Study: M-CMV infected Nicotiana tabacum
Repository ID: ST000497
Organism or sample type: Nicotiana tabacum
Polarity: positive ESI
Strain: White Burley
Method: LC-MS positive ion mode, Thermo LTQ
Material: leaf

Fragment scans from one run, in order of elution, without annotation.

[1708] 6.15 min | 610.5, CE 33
mz:221.1 h:45; mz:267.0 h:170; mz:281.1 h:62; mz:285.0 h:96; mz:313.4 h:428; mz:314.4 h:94; mz:335.4 h:131; mz:336.4 h:111;
mz:337.4 h:186; mz:355.1 h:999; mz:356.1 h:182; mz:371.2 h:42; mz:573.8 h:66; mz:574.7 h:154; mz:575.7 h:239; mz:591.4 h:125;
mz:592.5 h:364; mz:593.5 h:80

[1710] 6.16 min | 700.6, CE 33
mz:357.4 h:84; mz:369.4 h:14; mz:375.3 h:12; mz:429.4 h:162; mz:430.3 h:25; mz:681.1 h:45; mz:682.1 h:101; mz:682.9 h:135;
mz:683.5 h:999

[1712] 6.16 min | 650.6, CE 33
mz:279.3 h:11; mz:614.6 h:15; mz:615.8 h:16; mz:632.7 h:999

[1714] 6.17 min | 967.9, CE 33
mz:347.3 h:15; mz:405.3 h:21; mz:519.4 h:11; mz:521.4 h:57; mz:522.5 h:16; mz:525.5 h:28; mz:526.6 h:10; mz:681.6 h:192;
mz:683.5 h:999; mz:684.6 h:227; mz:687.6 h:453; mz:688.6 h:115; mz:803.9 h:13; mz:805.9 h:71; mz:806.9 h:33

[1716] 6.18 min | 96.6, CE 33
mz:95.8 h:999; mz:97.0 h:468

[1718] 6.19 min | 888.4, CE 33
mz:283.1 h:306; mz:283.9 h:31; mz:549.7 h:31; mz:589.8 h:22; mz:593.5 h:22; mz:595.7 h:95; mz:603.5 h:27; mz:604.8 h:25;
mz:605.8 h:59; mz:606.9 h:22; mz:609.5 h:43; mz:627.8 h:51; mz:851.8 h:999; mz:852.8 h:320; mz:853.9 h:47; mz:869.0 h:40;
mz:869.8 h:87; mz:870.9 h:45

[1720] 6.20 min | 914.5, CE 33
mz:283.1 h:15; mz:575.8 h:37; mz:595.6 h:19; mz:597.6 h:28; mz:655.5 h:25; mz:656.5 h:50; mz:657.6 h:46; mz:659.6 h:43;
mz:660.7 h:20; mz:859.8 h:14; mz:877.9 h:999; mz:878.9 h:381; mz:879.9 h:34; mz:894.6 h:26; mz:895.5 h:21

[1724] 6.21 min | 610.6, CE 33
mz:245.3 h:23; mz:261.2 h:12; mz:262.4 h:17; mz:263.2 h:60; mz:313.4 h:999; mz:314.3 h:43; mz:331.3 h:25; mz:335.4 h:38;
mz:337.3 h:593; mz:355.2 h:59; mz:574.7 h:147; mz:575.6 h:612; mz:591.8 h:30; mz:592.5 h:156; mz:593.6 h:204

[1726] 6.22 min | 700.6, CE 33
mz:357.4 h:89; mz:358.4 h:14; mz:411.4 h:10; mz:429.4 h:215; mz:430.4 h:28; mz:537.7 h:10; mz:681.6 h:75; mz:682.7 h:80;
mz:683.6 h:999

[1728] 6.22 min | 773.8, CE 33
mz:491.4 h:19; mz:493.4 h:999; mz:494.5 h:219; mz:495.4 h:258; mz:496.4 h:59; mz:519.5 h:301; mz:520.6 h:88; mz:521.5 h:406;
mz:522.4 h:99

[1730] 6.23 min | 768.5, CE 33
mz:309.4 h:35; mz:311.4 h:18; mz:335.5 h:34; mz:337.4 h:64; mz:489.4 h:19; mz:497.5 h:13; mz:571.6 h:270; mz:589.6 h:999;
mz:715.5 h:11; mz:733.5 h:60; mz:751.5 h:16

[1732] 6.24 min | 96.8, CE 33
mz:94.7 h:36; mz:96.8 h:999

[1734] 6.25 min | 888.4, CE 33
mz:283.0 h:282; mz:549.5 h:145; mz:550.4 h:43; mz:593.5 h:30; mz:595.6 h:72; mz:596.7 h:27; mz:604.5 h:34; mz:605.7 h:56;
mz:606.7 h:28; mz:608.5 h:42; mz:609.5 h:215; mz:610.6 h:76; mz:627.7 h:53; mz:851.9 h:999; mz:852.9 h:617; mz:869.1 h:100;
mz:869.9 h:66; mz:870.7 h:65

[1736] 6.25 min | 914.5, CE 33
mz:283.0 h:12; mz:575.6 h:46; mz:595.7 h:23; mz:597.0 h:15; mz:597.8 h:28; mz:621.5 h:13; mz:656.5 h:15; mz:765.8 h:10;
mz:859.9 h:13; mz:877.9 h:999; mz:878.9 h:324; mz:879.9 h:48; mz:894.8 h:27; mz:895.7 h:19; mz:896.9 h:11

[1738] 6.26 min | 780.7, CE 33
mz:366.8 h:249; mz:500.6 h:791; mz:502.7 h:579; mz:518.3 h:932; mz:520.5 h:366; mz:522.5 h:513; mz:535.4 h:290; mz:591.7 h:389;
mz:634.1 h:225; mz:640.6 h:244; mz:683.0 h:230; mz:744.4 h:529; mz:745.8 h:375; mz:747.6 h:825; mz:761.3 h:999; mz:762.6 h:746;
mz:763.5 h:993; mz:764.6 h:319

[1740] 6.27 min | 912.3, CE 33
mz:283.0 h:425; mz:287.1 h:201; mz:549.7 h:125; mz:575.7 h:205; mz:599.6 h:133; mz:606.7 h:149; mz:629.7 h:225; mz:650.7 h:183;
mz:651.8 h:126; mz:655.6 h:204; mz:875.2 h:332; mz:875.9 h:999; mz:876.8 h:656; mz:877.8 h:670; mz:879.6 h:130; mz:892.7 h:151;
mz:893.7 h:536; mz:894.9 h:344

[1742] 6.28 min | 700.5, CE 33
mz:269.2 h:45; mz:331.3 h:35; mz:333.4 h:33; mz:357.4 h:370; mz:358.4 h:47; mz:369.6 h:32; mz:375.4 h:76; mz:385.4 h:64;
mz:411.5 h:26; mz:429.3 h:851; mz:430.4 h:140; mz:518.9 h:40; mz:519.8 h:113; mz:536.8 h:42; mz:537.6 h:48; mz:681.5 h:999;
mz:682.9 h:160; mz:683.5 h:356

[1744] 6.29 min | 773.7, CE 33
mz:491.4 h:24; mz:493.5 h:351; mz:494.7 h:93; mz:495.5 h:999; mz:496.5 h:222; mz:519.5 h:541; mz:520.5 h:133; mz:521.5 h:136;
mz:522.5 h:35

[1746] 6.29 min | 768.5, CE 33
mz:309.5 h:14; mz:311.4 h:81; mz:335.5 h:121; mz:337.5 h:28; mz:497.7 h:12; mz:571.6 h:298; mz:589.7 h:999; mz:733.6 h:42;
mz:751.4 h:15

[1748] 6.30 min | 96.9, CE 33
mz:95.9 h:999; mz:97.0 h:566

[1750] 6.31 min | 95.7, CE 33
mz:94.9 h:439; mz:95.9 h:999

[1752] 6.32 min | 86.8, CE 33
mz:86.0 h:59; mz:86.9 h:999

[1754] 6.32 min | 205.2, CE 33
mz:149.0 h:59; mz:169.1 h:119; mz:169.9 h:265; mz:172.0 h:12; mz:172.9 h:22; mz:174.0 h:11; mz:186.1 h:532; mz:187.1 h:999;
mz:188.1 h:55

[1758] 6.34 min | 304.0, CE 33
mz:111.0 h:28; mz:199.1 h:217; mz:270.9 h:43; mz:271.9 h:31; mz:285.2 h:27; mz:286.9 h:999; mz:288.9 h:19; mz:289.8 h:23

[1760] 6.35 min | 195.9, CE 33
mz:163.2 h:122; mz:163.9 h:999; mz:177.0 h:24; mz:178.1 h:24; mz:179.0 h:12; mz:181.2 h:15; mz:181.8 h:38

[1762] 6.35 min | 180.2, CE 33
mz:123.0 h:13; mz:132.0 h:154; mz:133.0 h:882; mz:133.9 h:997; mz:135.0 h:232; mz:145.1 h:14; mz:147.0 h:36; mz:147.9 h:187;
mz:149.1 h:25; mz:151.2 h:40; mz:152.1 h:27; mz:153.1 h:12; mz:160.0 h:14; mz:161.1 h:102; mz:162.3 h:202; mz:163.0 h:999;
mz:165.7 h:49; mz:180.1 h:34

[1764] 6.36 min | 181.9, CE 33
mz:133.0 h:251; mz:134.0 h:479; mz:135.0 h:188; mz:136.0 h:25; mz:149.8 h:999; mz:161.9 h:15; mz:163.0 h:70; mz:164.1 h:57;
mz:164.9 h:14; mz:167.7 h:252

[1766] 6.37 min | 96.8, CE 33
mz:55.0 h:11; mz:96.9 h:999

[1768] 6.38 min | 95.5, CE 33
mz:62.9 h:602; mz:67.0 h:999

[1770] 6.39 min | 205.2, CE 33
mz:148.9 h:70; mz:159.0 h:22; mz:168.4 h:13; mz:169.3 h:104; mz:170.1 h:227; mz:171.8 h:11; mz:173.0 h:20; mz:186.0 h:566;
mz:187.0 h:999; mz:188.0 h:54

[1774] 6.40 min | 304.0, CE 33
mz:111.0 h:33; mz:199.1 h:244; mz:270.9 h:40; mz:272.0 h:31; mz:285.5 h:30; mz:286.4 h:254; mz:287.0 h:999; mz:289.2 h:14;
mz:289.9 h:24

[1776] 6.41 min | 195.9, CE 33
mz:163.8 h:999; mz:177.1 h:11; mz:178.0 h:13; mz:181.8 h:49

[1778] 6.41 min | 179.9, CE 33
mz:104.9 h:12; mz:123.0 h:21; mz:132.0 h:169; mz:133.0 h:514; mz:134.0 h:242; mz:135.1 h:74; mz:136.9 h:16; mz:145.0 h:13;
mz:146.8 h:26; mz:147.9 h:116; mz:151.0 h:66; mz:152.0 h:30; mz:161.0 h:70; mz:162.2 h:105; mz:163.1 h:999; mz:165.1 h:15;
mz:165.9 h:16; mz:180.1 h:21

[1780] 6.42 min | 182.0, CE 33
mz:105.0 h:18; mz:132.9 h:452; mz:134.0 h:999; mz:134.9 h:399; mz:135.9 h:67; mz:149.1 h:178; mz:150.0 h:822; mz:160.9 h:18;
mz:161.9 h:25; mz:163.1 h:114; mz:164.1 h:87; mz:165.0 h:40; mz:167.1 h:16; mz:167.8 h:232; mz:180.1 h:11

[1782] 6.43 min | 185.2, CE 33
mz:81.9 h:22; mz:110.0 h:172; mz:125.1 h:19; mz:138.1 h:35; mz:139.0 h:101; mz:149.1 h:111; mz:150.2 h:63; mz:151.8 h:124;
mz:153.1 h:96; mz:154.0 h:354; mz:156.1 h:24; mz:157.0 h:66; mz:158.0 h:20; mz:166.2 h:217; mz:167.0 h:999; mz:168.0 h:624;
mz:170.0 h:42; mz:171.9 h:70

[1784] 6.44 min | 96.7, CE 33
mz:96.0 h:667; mz:96.8 h:999

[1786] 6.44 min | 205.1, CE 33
mz:148.9 h:74; mz:159.1 h:27; mz:169.0 h:99; mz:170.0 h:269; mz:172.0 h:10; mz:173.0 h:11; mz:174.1 h:15; mz:177.1 h:10;
mz:186.0 h:572; mz:187.0 h:999; mz:188.0 h:58

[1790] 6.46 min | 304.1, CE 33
mz:111.0 h:20; mz:199.0 h:191; mz:271.2 h:10; mz:272.0 h:22; mz:285.5 h:36; mz:286.2 h:48; mz:286.8 h:999

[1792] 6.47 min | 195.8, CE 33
mz:163.8 h:999; mz:177.1 h:17; mz:177.9 h:17; mz:181.8 h:45

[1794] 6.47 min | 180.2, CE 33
mz:104.9 h:20; mz:123.0 h:17; mz:132.0 h:135; mz:132.9 h:816; mz:134.0 h:929; mz:135.0 h:245; mz:136.0 h:16; mz:137.1 h:13;
mz:147.0 h:22; mz:148.0 h:55; mz:151.1 h:43; mz:152.1 h:23; mz:160.9 h:59; mz:162.1 h:132; mz:163.0 h:999; mz:180.0 h:22

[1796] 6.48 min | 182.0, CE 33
mz:104.9 h:17; mz:133.0 h:479; mz:134.0 h:999; mz:135.1 h:364; mz:136.1 h:52; mz:148.9 h:96; mz:149.8 h:357; mz:152.9 h:12;
mz:160.9 h:19; mz:161.9 h:30; mz:162.9 h:85; mz:164.0 h:92; mz:165.1 h:37; mz:166.7 h:11; mz:167.9 h:80; mz:180.2 h:13

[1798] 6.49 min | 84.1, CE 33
mz:83.9 h:999

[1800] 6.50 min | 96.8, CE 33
mz:95.9 h:491; mz:96.9 h:999

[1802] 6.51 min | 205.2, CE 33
mz:108.9 h:13; mz:149.0 h:112; mz:159.0 h:34; mz:169.1 h:89; mz:170.1 h:228; mz:172.0 h:18; mz:173.0 h:13; mz:174.0 h:30;
mz:186.1 h:524; mz:187.0 h:999; mz:187.8 h:70

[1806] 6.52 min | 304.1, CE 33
mz:111.1 h:19; mz:199.0 h:217; mz:271.0 h:15; mz:271.9 h:21; mz:285.4 h:20; mz:286.2 h:125; mz:286.8 h:999

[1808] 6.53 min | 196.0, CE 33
mz:163.5 h:148; mz:164.1 h:999; mz:177.1 h:13; mz:178.0 h:12; mz:181.6 h:49

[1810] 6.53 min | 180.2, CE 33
mz:123.0 h:17; mz:132.1 h:135; mz:133.1 h:756; mz:134.1 h:999; mz:135.1 h:244; mz:137.1 h:11; mz:145.0 h:15; mz:146.9 h:22;
mz:148.0 h:32; mz:151.0 h:41; mz:152.1 h:24; mz:161.0 h:70; mz:162.1 h:125; mz:163.0 h:880; mz:180.1 h:19

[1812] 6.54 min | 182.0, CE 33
mz:104.8 h:11; mz:133.0 h:459; mz:134.0 h:999; mz:135.0 h:356; mz:135.9 h:51; mz:148.9 h:62; mz:149.9 h:159; mz:161.0 h:27;
mz:162.0 h:33; mz:163.1 h:70; mz:164.0 h:78; mz:165.1 h:30; mz:167.7 h:44

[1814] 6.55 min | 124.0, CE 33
mz:56.9 h:17; mz:67.9 h:63; mz:78.8 h:12; mz:94.9 h:38; mz:106.9 h:999; mz:123.9 h:483

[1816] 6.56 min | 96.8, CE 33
mz:95.9 h:454; mz:96.8 h:999

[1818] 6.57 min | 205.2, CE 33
mz:86.9 h:15; mz:95.0 h:11; mz:109.1 h:15; mz:121.0 h:11; mz:135.1 h:17; mz:146.0 h:11; mz:149.0 h:149; mz:158.9 h:33;
mz:163.1 h:12; mz:169.0 h:59; mz:169.9 h:217; mz:171.9 h:13; mz:173.0 h:22; mz:173.9 h:61; mz:177.0 h:12; mz:186.0 h:417;
mz:187.0 h:999; mz:188.1 h:69

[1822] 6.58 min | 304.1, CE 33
mz:111.1 h:21; mz:199.2 h:180; mz:271.0 h:10; mz:272.1 h:13; mz:285.6 h:35; mz:286.9 h:999

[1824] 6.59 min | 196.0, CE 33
mz:162.9 h:33; mz:163.9 h:999; mz:177.1 h:14; mz:181.1 h:13; mz:181.9 h:36

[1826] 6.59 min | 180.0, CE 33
mz:122.9 h:34; mz:131.9 h:192; mz:133.0 h:784; mz:134.0 h:633; mz:135.0 h:177; mz:136.0 h:14; mz:137.1 h:14; mz:147.1 h:62;
mz:148.0 h:35; mz:150.3 h:17; mz:151.0 h:57; mz:152.1 h:35; mz:153.2 h:12; mz:160.2 h:15; mz:161.1 h:96; mz:162.1 h:155;
mz:163.0 h:999; mz:180.2 h:29

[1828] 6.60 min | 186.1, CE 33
mz:95.0 h:48; mz:110.1 h:294; mz:123.0 h:46; mz:139.1 h:127; mz:140.1 h:55; mz:143.0 h:52; mz:149.1 h:82; mz:150.0 h:79;
mz:151.1 h:166; mz:153.2 h:163; mz:153.8 h:999; mz:157.0 h:136; mz:158.1 h:45; mz:167.0 h:693; mz:168.1 h:943; mz:168.9 h:960;
mz:169.9 h:162; mz:171.8 h:197

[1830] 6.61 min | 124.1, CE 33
mz:56.9 h:10; mz:67.8 h:60; mz:79.0 h:13; mz:81.0 h:11; mz:95.0 h:23; mz:106.9 h:999; mz:123.9 h:464

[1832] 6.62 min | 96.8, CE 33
mz:69.0 h:13; mz:97.0 h:999

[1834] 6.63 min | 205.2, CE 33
mz:87.0 h:17; mz:95.0 h:14; mz:108.9 h:13; mz:121.1 h:11; mz:135.0 h:15; mz:149.0 h:143; mz:158.9 h:26; mz:163.1 h:12;
mz:169.0 h:74; mz:170.0 h:227; mz:172.0 h:14; mz:173.0 h:20; mz:174.0 h:49; mz:176.1 h:11; mz:177.1 h:12; mz:186.1 h:542;
mz:187.1 h:999; mz:188.1 h:71

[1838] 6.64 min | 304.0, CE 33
mz:111.0 h:36; mz:199.1 h:237; mz:270.8 h:18; mz:272.0 h:22; mz:286.2 h:172; mz:286.9 h:999

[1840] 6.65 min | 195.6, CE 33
mz:163.2 h:147; mz:163.9 h:999; mz:177.1 h:40; mz:178.1 h:24; mz:179.1 h:12; mz:181.8 h:41

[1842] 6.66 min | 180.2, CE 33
mz:123.1 h:14; mz:132.2 h:136; mz:133.0 h:723; mz:133.9 h:999; mz:135.0 h:240; mz:136.0 h:19; mz:137.0 h:13; mz:145.1 h:14;
mz:146.9 h:30; mz:148.0 h:30; mz:149.0 h:12; mz:151.1 h:33; mz:152.1 h:24; mz:161.1 h:70; mz:162.2 h:111; mz:163.1 h:817;
mz:180.1 h:19

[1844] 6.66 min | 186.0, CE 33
mz:95.0 h:72; mz:110.0 h:246; mz:110.9 h:39; mz:123.1 h:40; mz:137.9 h:37; mz:139.1 h:163; mz:143.0 h:51; mz:149.1 h:73;
mz:150.1 h:63; mz:151.2 h:96; mz:153.7 h:928; mz:157.0 h:124; mz:158.0 h:42; mz:167.1 h:724; mz:168.0 h:792; mz:169.0 h:999;
mz:170.1 h:267; mz:171.8 h:133

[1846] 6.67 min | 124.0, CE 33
mz:56.9 h:13; mz:67.8 h:65; mz:94.8 h:24; mz:105.9 h:50; mz:106.8 h:999; mz:124.0 h:483

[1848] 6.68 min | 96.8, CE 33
mz:55.0 h:4; mz:67.9 h:4; mz:69.0 h:4; mz:78.9 h:8; mz:96.8 h:999

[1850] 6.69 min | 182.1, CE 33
mz:104.9 h:18; mz:132.9 h:494; mz:133.9 h:999; mz:135.0 h:404; mz:135.9 h:53; mz:149.0 h:77; mz:149.9 h:74; mz:161.0 h:22;
mz:162.0 h:36; mz:163.0 h:63; mz:164.1 h:78; mz:165.0 h:40; mz:167.9 h:14; mz:180.0 h:12

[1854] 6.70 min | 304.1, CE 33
mz:111.1 h:24; mz:199.1 h:230; mz:272.0 h:12; mz:286.2 h:217; mz:286.9 h:999

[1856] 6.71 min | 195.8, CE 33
mz:164.0 h:999; mz:177.1 h:26; mz:178.0 h:17; mz:179.1 h:13; mz:181.6 h:43

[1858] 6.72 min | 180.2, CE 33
mz:123.0 h:21; mz:132.1 h:123; mz:133.1 h:766; mz:134.0 h:967; mz:135.1 h:233; mz:136.2 h:16; mz:146.9 h:44; mz:148.0 h:22;
mz:149.0 h:12; mz:151.0 h:41; mz:152.0 h:24; mz:160.3 h:11; mz:161.0 h:59; mz:161.9 h:101; mz:162.9 h:999; mz:180.2 h:23

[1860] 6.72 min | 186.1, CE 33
mz:94.8 h:73; mz:110.0 h:260; mz:111.0 h:41; mz:119.8 h:36; mz:122.9 h:46; mz:139.1 h:124; mz:143.1 h:51; mz:149.2 h:72;
mz:150.1 h:68; mz:151.1 h:122; mz:153.8 h:761; mz:157.0 h:116; mz:157.9 h:40; mz:167.0 h:590; mz:168.1 h:785; mz:169.0 h:999;
mz:169.9 h:237; mz:171.9 h:94

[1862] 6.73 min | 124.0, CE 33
mz:56.9 h:15; mz:67.8 h:67; mz:79.0 h:10; mz:95.1 h:20; mz:105.2 h:10; mz:106.0 h:33; mz:106.9 h:999; mz:124.0 h:474

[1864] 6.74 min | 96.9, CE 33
mz:54.8 h:13; mz:67.9 h:2; mz:69.0 h:7; mz:79.0 h:10; mz:96.8 h:999

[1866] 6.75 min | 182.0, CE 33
mz:105.0 h:14; mz:133.0 h:508; mz:133.9 h:999; mz:135.0 h:384; mz:136.0 h:55; mz:149.0 h:56; mz:149.9 h:47; mz:153.0 h:11;
mz:161.0 h:15; mz:162.0 h:35; mz:163.1 h:63; mz:164.0 h:80; mz:165.1 h:42; mz:180.0 h:12

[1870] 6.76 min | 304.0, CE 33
mz:111.1 h:19; mz:199.2 h:204; mz:272.0 h:12; mz:285.4 h:27; mz:286.9 h:999

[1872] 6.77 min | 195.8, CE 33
mz:163.1 h:131; mz:163.9 h:999; mz:177.2 h:36; mz:178.1 h:25; mz:179.0 h:19; mz:181.8 h:47
